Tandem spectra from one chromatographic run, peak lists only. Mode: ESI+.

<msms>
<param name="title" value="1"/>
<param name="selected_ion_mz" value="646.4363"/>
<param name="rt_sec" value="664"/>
<x>177.091 234.151 246.148 256.137 262.143 274.143 280.150 320.157 474.277 477.245 534.305 589.375 644.412 646.431</x>
<int>19 33 18 16 24 16 22 23 16 18 34 22 65 100</int>
</msms>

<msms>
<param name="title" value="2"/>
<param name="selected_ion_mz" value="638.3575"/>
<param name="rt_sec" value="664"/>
<x>173.096 228.133 247.145 411.268 419.252 434.234 447.219 461.233 535.285 559.390 610.357 611.365 635.417 638.349</x>
<int>7 6 7 6 7 7 7 7 6 7 10 7 9 100</int>
</msms>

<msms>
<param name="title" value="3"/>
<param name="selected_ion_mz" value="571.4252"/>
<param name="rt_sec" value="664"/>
<x>161.062 181.050 207.131 209.082 211.082 253.070 286.740 310.130 327.145 366.133 552.394 568.411 569.379 569.426</x>
<int>55 61 42 55 53 100 43 59 90 46 44 52 56 67</int>
</msms>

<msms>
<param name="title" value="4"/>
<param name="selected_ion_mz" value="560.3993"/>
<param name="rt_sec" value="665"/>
<x>151.075 179.071 180.075 197.081 257.104 279.080 336.145 339.103 446.249 448.265 557.418 558.378 558.524 560.392</x>
<int>52 63 16 39 20 16 19 15 15 16 22 38 15 100</int>
</msms>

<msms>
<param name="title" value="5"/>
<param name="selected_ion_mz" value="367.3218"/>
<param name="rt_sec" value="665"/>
<x>95.086 121.119 123.118 125.060 149.134 151.026 182.163 247.240 279.143 329.080 365.194 365.301 367.319</x>
<int>8 8 8 8 5 7 7 6 7 6 6 17 100</int>
</msms>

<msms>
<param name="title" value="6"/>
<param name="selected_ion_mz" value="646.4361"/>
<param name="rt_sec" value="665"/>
<x>177.090 234.148 274.143 284.125 302.134 320.149 362.159 474.286 534.304 584.394 585.396 586.407 644.415 646.428</x>
<int>13 26 10 9 12 14 8 9 9 10 9 17 73 100</int>
</msms>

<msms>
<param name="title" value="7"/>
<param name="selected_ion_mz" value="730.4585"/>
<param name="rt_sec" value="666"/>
<x>143.088 184.068 254.153 260.170 300.161 306.165 318.166 328.154 366.189 558.303 561.337 670.438 728.453 730.453</x>
<int>10 10 19 16 23 10 10 16 15 16 11 16 12 100</int>
</msms>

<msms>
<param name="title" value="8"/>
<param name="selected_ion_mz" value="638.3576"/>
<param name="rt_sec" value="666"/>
<x>109.104 237.134 251.116 278.138 311.298 320.155 447.209 461.229 517.256 545.265 546.252 610.361 636.441 636.534</x>
<int>65 62 53 91 52 57 53 69 100 67 60 86 70 57</int>
</msms>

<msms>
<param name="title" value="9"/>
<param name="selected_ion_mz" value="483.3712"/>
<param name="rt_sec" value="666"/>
<x>150.080 179.072 201.124 217.115 245.117 389.381 390.395 447.420 449.439 480.427 481.263 481.305 483.366</x>
<int>8 8 9 7 7 9 13 6 9 6 16 6 100</int>
</msms>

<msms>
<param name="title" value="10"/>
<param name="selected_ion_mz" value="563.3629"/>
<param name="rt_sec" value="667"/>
<x>133.064 151.075 169.068 179.071 197.081 239.093 391.206 392.214 451.228 503.335 560.391 561.393 561.455 563.356</x>
<int>15 22 9 39 30 10 21 7 10 8 42 33 7 100</int>
</msms>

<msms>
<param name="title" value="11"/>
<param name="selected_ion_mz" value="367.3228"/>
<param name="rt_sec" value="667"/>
<x>121.098 131.084 135.117 149.137 195.176 195.206 251.232 329.111 331.333 350.349 365.123 365.287 365.740 367.318</x>
<int>3 5 4 5 6 5 4 4 5 3 3 19 5 100</int>
</msms>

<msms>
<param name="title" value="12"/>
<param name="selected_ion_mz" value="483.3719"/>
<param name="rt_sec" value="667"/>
<x>123.117 151.075 193.030 197.082 236.112 239.089 362.195 389.376 439.293 449.422 480.234 480.332 481.365 483.365</x>
<int>5 4 5 6 4 5 8 7 5 4 4 6 4 100</int>
</msms>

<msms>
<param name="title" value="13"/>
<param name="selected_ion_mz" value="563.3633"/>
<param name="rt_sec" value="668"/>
<x>133.066 151.074 161.059 179.071 197.081 198.083 236.128 276.118 336.144 391.210 503.337 560.391 561.396 563.356</x>
<int>5 16 4 21 14 5 5 4 6 5 7 31 21 100</int>
</msms>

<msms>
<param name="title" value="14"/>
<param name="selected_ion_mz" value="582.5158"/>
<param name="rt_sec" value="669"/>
<x>131.084 159.117 171.114 187.109 221.151 253.069 264.268 265.271 282.277 283.288 300.214 564.497 565.502 579.377</x>
<int>11 10 14 11 9 10 100 37 21 12 9 70 34 11</int>
</msms>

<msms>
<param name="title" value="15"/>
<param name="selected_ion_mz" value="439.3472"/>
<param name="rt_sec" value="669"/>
<x>165.170 248.130 399.082 401.289 421.359 437.234 437.300 437.398</x>
<int>15 20 19 23 17 37 19 100</int>
</msms>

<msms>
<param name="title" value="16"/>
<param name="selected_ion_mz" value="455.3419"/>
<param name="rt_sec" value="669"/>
<x>153.055 154.059 171.066 172.065 283.191 284.196 390.829 413.157 413.281 415.300 453.229 453.333 453.414 455.338</x>
<int>100 26 57 10 41 10 8 8 14 8 7 10 7 8</int>
</msms>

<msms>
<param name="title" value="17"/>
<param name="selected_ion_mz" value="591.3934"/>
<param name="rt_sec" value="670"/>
<x>105.071 149.098 181.102 367.136 405.195 461.246 479.265 480.272 481.268 533.244 576.488 589.399 589.470 591.387</x>
<int>6 5 8 10 6 7 22 6 5 5 5 10 11 100</int>
</msms>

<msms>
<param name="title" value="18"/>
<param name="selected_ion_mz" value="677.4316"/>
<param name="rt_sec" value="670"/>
<x>231.171 235.099 279.091 393.153 505.278 506.277 565.299 617.405 618.406 674.345 674.512 675.430 675.464 677.423</x>
<int>10 11 8 13 35 9 14 14 12 9 8 9 11 100</int>
</msms>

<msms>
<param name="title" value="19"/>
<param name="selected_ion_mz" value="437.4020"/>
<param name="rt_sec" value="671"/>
<x>97.099 114.094 159.117 161.135 171.110 308.203 417.334 434.397 435.219 435.269 435.356 435.399 437.397</x>
<int>4 5 6 6 5 4 4 5 13 7 5 6 100</int>
</msms>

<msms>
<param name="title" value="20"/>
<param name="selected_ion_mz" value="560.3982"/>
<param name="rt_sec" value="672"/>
<x>161.057 179.070 197.083 254.135 279.080 334.131 388.247 446.250 448.266 500.370 557.439 558.375 558.432 560.393</x>
<int>11 9 13 7 7 8 7 10 15 9 26 81 17 100</int>
</msms>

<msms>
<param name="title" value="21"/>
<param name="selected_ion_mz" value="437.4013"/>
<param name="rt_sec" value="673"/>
<x>100.135 114.093 137.092 221.155 399.324 421.405 434.343 434.401 435.323 435.409 437.396</x>
<int>4 4 4 2 2 3 3 7 3 5 100</int>
</msms>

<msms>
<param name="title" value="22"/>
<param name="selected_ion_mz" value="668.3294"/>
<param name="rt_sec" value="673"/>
<x>459.255 476.256 503.245 504.243 533.408 564.300 580.301 581.313 597.339 623.321 624.339 640.328 665.410 668.322</x>
<int>10 8 31 18 9 11 9 8 8 10 11 12 11 100</int>
</msms>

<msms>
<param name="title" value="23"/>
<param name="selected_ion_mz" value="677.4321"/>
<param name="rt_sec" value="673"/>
<x>231.170 233.086 301.107 421.376 449.370 503.158 505.279 565.301 566.308 617.403 674.469 675.422 675.463 677.425</x>
<int>12 11 11 13 9 8 30 9 11 19 25 17 17 100</int>
</msms>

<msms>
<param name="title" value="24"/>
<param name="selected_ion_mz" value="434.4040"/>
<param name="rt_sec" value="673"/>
<x>114.090 159.113 183.112 222.092 234.230 308.189 362.398 399.335 418.334 419.344 432.352 434.401</x>
<int>35 22 20 29 26 19 18 19 19 22 37 100</int>
</msms>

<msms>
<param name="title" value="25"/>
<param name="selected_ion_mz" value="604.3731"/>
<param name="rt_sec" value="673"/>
<x>55.939 146.117 189.162 233.132 434.179 449.272 475.248 489.269 576.416 577.367 585.445 601.445 602.415 602.519</x>
<int>55 100 59 76 60 59 93 77 73 55 66 55 76 71</int>
</msms>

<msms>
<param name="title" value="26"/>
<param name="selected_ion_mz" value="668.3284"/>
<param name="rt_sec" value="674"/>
<x>475.257 503.245 504.247 521.258 565.246 580.304 581.303 589.281 596.336 624.332 640.331 649.302 650.307 668.320</x>
<int>13 95 39 19 15 51 20 16 14 16 21 26 17 100</int>
</msms>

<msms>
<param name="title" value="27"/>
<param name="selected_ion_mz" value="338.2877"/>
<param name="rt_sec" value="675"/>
<x>109.100 127.109 134.095 170.096 189.173 220.182 256.264 266.189 267.198 268.195 288.689 297.164 336.192 338.284</x>
<int>3 4 30 2 3 2 7 5 9 2 3 3 2 100</int>
</msms>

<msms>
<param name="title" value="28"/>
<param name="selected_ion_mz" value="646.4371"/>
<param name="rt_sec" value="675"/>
<x>216.138 234.149 244.135 262.145 280.153 305.175 414.262 474.283 526.385 534.301 586.407 587.409 644.409 646.428</x>
<int>10 11 11 14 23 8 10 20 14 8 28 9 14 100</int>
</msms>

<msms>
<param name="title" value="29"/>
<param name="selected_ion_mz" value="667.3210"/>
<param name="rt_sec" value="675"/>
<x>465.230 503.246 504.247 521.254 547.232 563.298 564.304 565.248 566.239 580.305 581.308 649.304 650.306 667.312</x>
<int>7 18 11 10 6 11 6 7 7 14 7 15 7 100</int>
</msms>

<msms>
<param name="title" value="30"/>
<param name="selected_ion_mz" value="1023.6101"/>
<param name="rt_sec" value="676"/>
<x>185.095 187.112 188.115 269.190 413.233 415.246 431.236 433.259 434.263 477.316 564.357 727.420 728.426 729.438</x>
<int>31 100 19 27 30 22 22 27 19 15 15 75 42 44</int>
</msms>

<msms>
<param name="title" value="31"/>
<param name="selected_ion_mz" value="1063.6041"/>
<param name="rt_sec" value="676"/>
<x>145.071 227.145 353.180 433.293 442.172 560.386 564.348 606.429 667.316 1024.601 1025.619 1042.667 1060.632 1063.593</x>
<int>3 5 3 5 3 5 4 5 5 4 3 4 3 100</int>
</msms>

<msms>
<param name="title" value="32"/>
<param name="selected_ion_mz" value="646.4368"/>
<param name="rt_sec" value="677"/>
<x>216.138 235.137 262.141 263.154 280.155 302.137 474.288 477.316 526.381 586.405 587.420 643.334 644.411 646.430</x>
<int>9 8 13 7 12 7 16 8 15 19 12 8 21 100</int>
</msms>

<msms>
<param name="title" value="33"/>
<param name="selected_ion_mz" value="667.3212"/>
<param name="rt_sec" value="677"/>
<x>422.252 465.228 503.247 521.267 563.306 565.243 580.306 581.306 622.310 649.305 665.434 665.503 665.603 667.312</x>
<int>9 12 12 10 22 15 15 8 10 17 11 11 9 100</int>
</msms>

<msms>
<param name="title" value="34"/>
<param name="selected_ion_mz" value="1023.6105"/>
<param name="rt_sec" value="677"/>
<x>185.097 187.113 267.175 269.190 415.248 431.245 433.259 477.321 709.407 727.423 728.424 729.433 730.443 1023.599</x>
<int>36 74 27 41 16 22 42 15 15 67 35 38 15 100</int>
</msms>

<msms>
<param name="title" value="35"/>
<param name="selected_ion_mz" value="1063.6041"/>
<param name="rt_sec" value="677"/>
<x>253.196 269.197 477.312 478.325 560.397 605.389 606.377 727.422 728.423 729.431 730.433 1024.593 1060.600 1063.589</x>
<int>3 3 3 4 4 3 3 3 3 3 2 3 3 100</int>
</msms>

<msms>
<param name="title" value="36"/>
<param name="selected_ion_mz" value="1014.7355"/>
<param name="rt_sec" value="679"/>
<x>211.156 255.215 473.392 477.319 478.324 479.359 558.381 559.381 560.393 561.398 562.396 563.354 1012.573 1012.665</x>
<int>8 11 9 15 14 9 16 9 100 31 10 9 10 8</int>
</msms>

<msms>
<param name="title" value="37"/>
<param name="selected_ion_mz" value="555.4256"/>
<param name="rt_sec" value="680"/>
<x>145.102 157.101 162.126 163.110 169.101 190.126 236.128 254.141 259.203 366.263 391.281 498.356 537.501 553.288</x>
<int>34 31 34 37 38 59 100 49 36 43 79 34 31 32</int>
</msms>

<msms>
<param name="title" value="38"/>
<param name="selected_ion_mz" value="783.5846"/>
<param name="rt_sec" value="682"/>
<x>171.007 184.073 189.016 301.139 391.282 392.289 393.297 394.300 395.302 413.267 414.269 415.276 614.347 781.543</x>
<int>3 6 4 7 21 5 100 33 3 100 25 6 3 3</int>
</msms>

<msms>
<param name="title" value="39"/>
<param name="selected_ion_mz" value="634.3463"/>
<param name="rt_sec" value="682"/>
<x>381.276 461.235 475.252 488.218 503.244 504.246 505.224 577.455 578.455 588.337 590.347 606.348 607.343 634.338</x>
<int>6 7 12 7 37 15 7 20 7 10 16 14 7 100</int>
</msms>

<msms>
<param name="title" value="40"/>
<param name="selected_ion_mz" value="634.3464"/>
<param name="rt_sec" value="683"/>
<x>292.151 460.257 475.251 503.244 504.246 546.360 547.366 562.354 588.335 589.333 590.344 606.343 607.346 634.340</x>
<int>6 6 7 42 11 7 4 15 11 5 9 9 10 100</int>
</msms>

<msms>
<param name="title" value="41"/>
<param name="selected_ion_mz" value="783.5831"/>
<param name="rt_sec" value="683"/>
<x>171.007 189.014 279.157 301.142 391.282 392.285 393.297 394.301 395.306 413.268 414.270 415.273 780.564</x>
<int>3 6 3 8 62 30 62 16 4 100 36 3 2</int>
</msms>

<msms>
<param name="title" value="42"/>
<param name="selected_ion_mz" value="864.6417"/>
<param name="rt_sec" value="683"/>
<x>362.234 365.198 391.283 393.281 413.268 414.266 472.337 474.355 475.359 476.366 477.319 478.319 479.333 495.296</x>
<int>5 3 3 3 14 5 8 100 34 7 38 8 4 8</int>
</msms>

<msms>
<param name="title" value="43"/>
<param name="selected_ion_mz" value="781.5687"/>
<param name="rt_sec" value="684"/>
<x>184.075 279.158 301.141 391.283 392.286 393.295 413.268 414.270 415.271</x>
<int>3 3 10 75 15 14 100 26 4</int>
</msms>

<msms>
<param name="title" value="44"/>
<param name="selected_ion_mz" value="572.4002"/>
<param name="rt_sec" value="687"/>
<x>175.111 202.122 230.117 248.130 266.140 288.120 348.141 400.244 460.265 477.369 512.374 513.375 569.431 572.392</x>
<int>5 9 4 11 4 5 5 11 6 4 8 4 7 100</int>
</msms>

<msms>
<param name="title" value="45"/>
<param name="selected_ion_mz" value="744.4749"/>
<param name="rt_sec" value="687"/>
<x>254.153 272.164 282.150 318.170 403.307 404.305 405.316 406.323 407.331 512.302 663.499 684.448 685.477 741.490</x>
<int>100 84 64 86 59 55 95 66 63 67 72 74 92 71</int>
</msms>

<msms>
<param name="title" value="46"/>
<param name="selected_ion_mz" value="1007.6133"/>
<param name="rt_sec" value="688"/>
<x>155.087 185.094 197.132 211.148 212.153 252.180 253.196 254.199 572.392 573.386 709.413 1004.674 1005.605 1007.603</x>
<int>26 19 17 100 17 11 72 16 27 13 13 11 11 53</int>
</msms>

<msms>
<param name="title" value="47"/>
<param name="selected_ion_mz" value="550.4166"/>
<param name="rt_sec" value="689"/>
<x>105.071 119.049 174.132 175.114 193.123 202.123 203.111 203.127 220.134 248.130 249.132 266.141 267.140 548.390</x>
<int>15 12 13 27 15 87 13 14 17 100 26 74 26 17</int>
</msms>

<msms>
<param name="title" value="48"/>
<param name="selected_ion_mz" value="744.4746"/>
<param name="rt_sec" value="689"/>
<x>254.154 273.149 336.180 404.307 405.319 406.323 407.336 408.336 413.274 529.362 684.443 686.489 741.488 742.488</x>
<int>50 47 52 51 100 75 66 44 40 46 47 49 69 49</int>
</msms>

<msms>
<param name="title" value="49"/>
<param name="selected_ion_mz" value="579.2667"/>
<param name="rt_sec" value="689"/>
<x>292.152 421.235 475.247 503.243 504.247 507.280 535.273 536.267 551.265 576.428 576.549 577.376 577.489 579.260</x>
<int>8 9 11 52 17 8 34 8 14 9 7 16 9 100</int>
</msms>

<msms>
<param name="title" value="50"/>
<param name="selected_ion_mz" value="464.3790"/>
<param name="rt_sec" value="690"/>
<x>110.887 121.101 148.113 149.114 176.106 194.117 211.068 222.114 223.116 240.126 257.204 295.133 334.234 461.288</x>
<int>7 10 15 8 10 16 7 100 12 26 7 7 16 7</int>
</msms>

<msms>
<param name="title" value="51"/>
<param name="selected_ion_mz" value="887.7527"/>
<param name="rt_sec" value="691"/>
<x>202.122 220.132 221.124 230.115 248.128 249.133 266.139 267.144 378.266 379.266 490.389 491.392 550.412 551.411</x>
<int>17 11 7 5 66 9 100 20 43 9 22 8 12 7</int>
</msms>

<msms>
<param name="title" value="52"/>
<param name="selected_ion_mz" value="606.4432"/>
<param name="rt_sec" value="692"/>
<x>127.114 217.123 222.221 258.147 276.160 304.161 322.165 323.164 336.176 364.174 434.290 448.309 604.400 606.437</x>
<int>8 23 10 21 47 14 28 11 20 15 8 10 22 100</int>
</msms>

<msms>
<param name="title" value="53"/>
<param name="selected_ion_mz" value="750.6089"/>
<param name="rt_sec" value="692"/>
<x>171.003 189.015 190.015 301.142 302.147 338.344 409.359 412.355 413.266 414.270 415.296 416.278 417.317 748.556</x>
<int>2 21 2 18 6 4 2 2 100 28 5 2 6 3</int>
</msms>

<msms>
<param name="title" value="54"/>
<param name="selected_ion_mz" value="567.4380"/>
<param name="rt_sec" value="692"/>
<x>175.153 185.137 202.122 220.132 248.127 266.141 267.140 302.045 334.227 378.265 400.242 476.359 565.408 567.430</x>
<int>30 30 79 58 37 100 30 38 29 32 36 33 29 56</int>
</msms>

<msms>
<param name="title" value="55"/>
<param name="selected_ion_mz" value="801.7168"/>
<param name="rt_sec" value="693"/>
<x>176.108 194.118 204.103 212.128 222.112 223.115 240.125 334.236 352.250 353.253 413.266 463.394 464.374 466.375</x>
<int>27 27 9 8 100 15 21 18 17 7 18 8 38 7</int>
</msms>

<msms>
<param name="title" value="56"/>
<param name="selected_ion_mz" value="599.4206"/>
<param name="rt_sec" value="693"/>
<x>149.024 167.099 175.081 361.231 423.394 568.133 581.422 583.476 596.515 597.319 597.443 597.516 597.547 599.414</x>
<int>6 7 5 5 7 6 6 7 13 7 9 6 10 100</int>
</msms>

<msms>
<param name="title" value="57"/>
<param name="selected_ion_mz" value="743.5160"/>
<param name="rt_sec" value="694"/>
<x>187.110 248.139 254.153 318.193 332.241 403.303 404.305 405.316 406.323 407.333 408.336 529.368 741.483 741.552</x>
<int>29 27 26 23 23 62 32 100 30 89 36 28 40 32</int>
</msms>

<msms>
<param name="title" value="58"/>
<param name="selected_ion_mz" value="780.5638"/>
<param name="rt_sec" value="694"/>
<x>106.956 146.117 184.073 185.078 274.204 287.091 413.256 443.340 446.395 556.396 776.654 777.588 778.369 778.525</x>
<int>8 11 100 15 7 6 11 11 7 7 7 13 7 12</int>
</msms>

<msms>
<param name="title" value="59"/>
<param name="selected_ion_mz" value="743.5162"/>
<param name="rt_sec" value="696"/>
<x>248.147 254.248 301.155 353.330 399.190 403.295 405.313 406.316 407.331 605.366 739.477 741.484 741.535 743.506</x>
<int>5 5 5 5 5 5 7 11 11 5 5 15 12 100</int>
</msms>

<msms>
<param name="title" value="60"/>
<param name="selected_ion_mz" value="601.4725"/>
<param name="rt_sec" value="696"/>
<x>107.085 137.111 160.124 173.072 191.186 212.175 276.159 322.176 503.424 599.300 599.415 599.484 599.546 601.466</x>
<int>4 4 4 4 4 4 9 3 3 4 18 4 4 100</int>
</msms>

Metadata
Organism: Cyanobacteria
Instrument: maXis
Study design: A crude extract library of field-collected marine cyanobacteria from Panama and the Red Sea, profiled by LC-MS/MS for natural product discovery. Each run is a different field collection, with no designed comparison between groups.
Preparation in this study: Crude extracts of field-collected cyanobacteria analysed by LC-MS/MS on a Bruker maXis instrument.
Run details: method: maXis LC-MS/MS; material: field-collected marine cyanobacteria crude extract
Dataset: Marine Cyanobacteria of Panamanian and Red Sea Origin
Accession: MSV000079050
